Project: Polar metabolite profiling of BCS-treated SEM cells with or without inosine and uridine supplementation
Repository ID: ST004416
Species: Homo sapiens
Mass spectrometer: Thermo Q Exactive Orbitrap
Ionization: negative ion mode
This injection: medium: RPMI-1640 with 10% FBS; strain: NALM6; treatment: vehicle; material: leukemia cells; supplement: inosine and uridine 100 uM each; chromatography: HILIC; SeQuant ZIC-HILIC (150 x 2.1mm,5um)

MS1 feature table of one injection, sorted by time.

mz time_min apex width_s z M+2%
187.026 12.60 1.9e5 23 - -
208.977 12.60 1.2e5 13 - -
405.067 12.60 7.2e4 67 - -
351.057 12.60 4.3e4 23 - -
228.993 12.60 2.9e4 8 - -
143.000 12.62 8.7e5 8 - -
504.984 12.62 1.4e5 27 - -
73.029 12.62 1.4e5 37 - -
397.043 12.62 8.3e4 39 - -
203.021 12.62 5.9e4 30 - -
311.880 12.62 5.8e4 57 - -
313.997 12.62 4.8e4 11 - -
154.966 12.62 3.6e4 12 - -
437.057 12.62 3.3e4 12 - -
80.965 12.64 7.0e5 30 - -
335.026 12.64 1.1e5 33 - -
199.026 12.64 7.3e4 25 - -
593.977 12.64 5.6e4 57 - -
586.992 12.64 4.8e4 24 - -
379.032 12.66 6.0e5 14 1 -
303.036 12.66 4.6e5 19 1 -
378.037 12.66 1.6e5 13 - -
139.005 12.66 1.5e5 19 - -
369.008 12.66 1.1e5 18 - -
255.015 12.66 7.4e4 23 - -
236.106 12.66 5.6e4 13 - -
584.092 12.66 5.5e4 16 - -
533.078 12.66 5.2e4 17 - -
205.036 12.66 4.8e4 11 - -
490.874 12.66 4.8e4 24 - -
361.023 12.66 4.7e4 13 - -
178.016 12.66 4.4e4 8 - -
138.972 12.66 4.1e4 11 - -
213.005 12.66 3.9e4 12 - -
288.975 12.66 3.8e4 8 - -
157.015 12.68 3.1e5 23 - -
219.015 12.68 2.7e5 17 - -
205.000 12.68 1.7e5 20 - -
231.051 12.68 1.7e5 18 - -
185.970 12.68 1.5e5 52 - -
